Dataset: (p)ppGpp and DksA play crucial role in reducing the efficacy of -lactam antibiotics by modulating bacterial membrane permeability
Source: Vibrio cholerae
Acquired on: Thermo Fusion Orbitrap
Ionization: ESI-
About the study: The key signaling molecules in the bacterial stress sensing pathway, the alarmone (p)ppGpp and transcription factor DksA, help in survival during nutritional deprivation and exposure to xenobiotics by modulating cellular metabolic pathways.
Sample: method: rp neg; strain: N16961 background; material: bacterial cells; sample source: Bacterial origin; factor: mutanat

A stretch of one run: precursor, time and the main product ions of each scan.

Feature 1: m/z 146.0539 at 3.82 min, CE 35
57.915 3
59.036 3
61.988 100
69.907 3
96.972 4
133.916 4

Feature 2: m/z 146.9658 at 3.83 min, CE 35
61.988 100

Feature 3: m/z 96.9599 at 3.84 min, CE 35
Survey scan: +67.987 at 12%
51.106 4
52.692 5
61.139 5
63.837 5
65.448 5
68.715 5
78.959 73
79.957 55
86.479 4
96.960 100

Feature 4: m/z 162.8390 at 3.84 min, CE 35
61.988 59
69.972 29
118.992 35
137.956 36
162.839 100

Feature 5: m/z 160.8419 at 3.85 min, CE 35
56.960 29
70.893 26
104.986 43
160.842 100

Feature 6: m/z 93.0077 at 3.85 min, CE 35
51.271 97
52.489 91
57.940 86
61.105 100
63.403 97
71.206 100

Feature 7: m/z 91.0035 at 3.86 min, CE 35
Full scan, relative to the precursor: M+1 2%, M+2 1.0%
50.050 88
55.821 89
61.272 100
64.825 93
65.993 92
73.173 81
74.357 87
75.852 86

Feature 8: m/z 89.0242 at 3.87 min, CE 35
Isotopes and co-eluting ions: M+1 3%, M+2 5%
51.277 14
54.139 13
54.385 13
55.405 14
59.013 14
60.469 14
61.526 16
62.346 13
63.511 14
66.439 16
68.974 14
75.793 15
86.747 15
89.024 100

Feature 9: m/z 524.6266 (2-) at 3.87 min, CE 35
78.959 45
96.969 8
111.020 14
128.035 25
128.071 9
158.925 33
171.077 5
189.088 51
272.957 18
300.120 18
305.017 8
323.028 12
384.984 21
402.994 60
403.995 6
461.189 10
515.621 22
516.122 9
524.626 100
628.245 5
646.257 20
647.259 4

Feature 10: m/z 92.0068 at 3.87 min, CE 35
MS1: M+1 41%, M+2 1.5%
50.501 83
52.781 85
53.805 100
56.104 94
66.457 92
76.869 77

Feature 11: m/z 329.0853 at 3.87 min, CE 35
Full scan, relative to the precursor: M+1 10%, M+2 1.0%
61.988 100

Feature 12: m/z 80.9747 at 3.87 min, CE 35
53.837 91
56.478 94
59.343 92
59.934 85
60.030 87
75.227 100
77.610 79

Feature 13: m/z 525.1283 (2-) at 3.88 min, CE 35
78.959 100
96.969 14
111.020 26
128.035 45
128.071 21
158.925 66
171.077 15
176.935 9
189.088 91
190.090 7
272.957 33
300.120 32
305.017 10
323.028 14
384.984 31
402.995 94
461.188 17
515.620 35
516.121 13
525.128 76
646.256 27
647.263 9

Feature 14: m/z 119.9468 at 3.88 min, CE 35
51.571 12
57.732 13
60.864 13
61.988 100
82.461 17

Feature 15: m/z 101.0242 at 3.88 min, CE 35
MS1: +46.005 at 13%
54.352 90
65.258 89
65.876 100
73.249 85
84.522 86

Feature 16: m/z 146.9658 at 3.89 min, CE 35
61.988 100
71.050 11

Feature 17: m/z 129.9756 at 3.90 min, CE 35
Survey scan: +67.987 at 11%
53.310 3
58.460 4
61.988 100
64.703 3
81.300 4
88.462 4
94.549 4
99.290 4
99.294 3
101.808 3
117.514 4
127.579 4

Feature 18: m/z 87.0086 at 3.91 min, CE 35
50.789 90
58.591 98
59.692 100
71.428 96

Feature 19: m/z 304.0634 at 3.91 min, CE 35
101.941 6
135.031 100
136.028 10
136.034 33
145.931 7
267.073 49
268.077 54
294.086 3

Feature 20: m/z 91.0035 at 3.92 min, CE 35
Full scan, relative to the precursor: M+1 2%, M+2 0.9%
62.347 100
65.199 96
76.038 99

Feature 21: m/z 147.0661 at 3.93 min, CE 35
61.988 100
71.050 14
147.066 10

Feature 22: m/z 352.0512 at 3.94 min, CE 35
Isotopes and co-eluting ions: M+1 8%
61.988 22
99.971 4
128.062 5
132.880 4
133.016 5
135.031 100
150.041 10
222.141 4
267.073 87
268.076 6
284.089 11

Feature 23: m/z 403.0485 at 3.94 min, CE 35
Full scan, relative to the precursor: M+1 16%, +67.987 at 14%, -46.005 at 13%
72.927 5
88.084 5
122.833 5
135.031 64
191.124 5
267.073 100
335.061 14

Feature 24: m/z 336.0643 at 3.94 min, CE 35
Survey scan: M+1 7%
56.926 4
61.055 4
135.031 100
136.028 10
136.034 44
149.982 4
149.988 5
199.200 4
236.270 4
249.224 4
261.891 8
267.073 32
268.077 78

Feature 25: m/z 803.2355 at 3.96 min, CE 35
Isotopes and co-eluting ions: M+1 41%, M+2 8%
135.031 29
267.073 100

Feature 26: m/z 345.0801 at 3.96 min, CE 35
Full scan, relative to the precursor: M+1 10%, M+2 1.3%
61.988 100

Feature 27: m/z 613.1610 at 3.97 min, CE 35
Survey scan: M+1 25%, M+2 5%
61.988 100
150.042 20
151.045 4
282.084 22
283.088 12
284.089 10
345.080 12

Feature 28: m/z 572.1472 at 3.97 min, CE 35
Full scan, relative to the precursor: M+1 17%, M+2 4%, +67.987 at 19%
133.015 4
135.031 52
150.042 55
267.073 100
268.077 6
282.084 44
304.067 4
572.147 46

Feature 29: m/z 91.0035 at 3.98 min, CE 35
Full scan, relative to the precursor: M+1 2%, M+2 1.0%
51.118 100
61.425 93
70.454 87
73.041 90
78.142 97
86.357 89

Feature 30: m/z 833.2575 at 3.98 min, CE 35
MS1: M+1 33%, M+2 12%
61.988 4
76.917 4
110.010 4
133.015 5
135.031 7
150.042 49
197.947 4
267.073 30
282.084 100
389.749 4
696.175 5
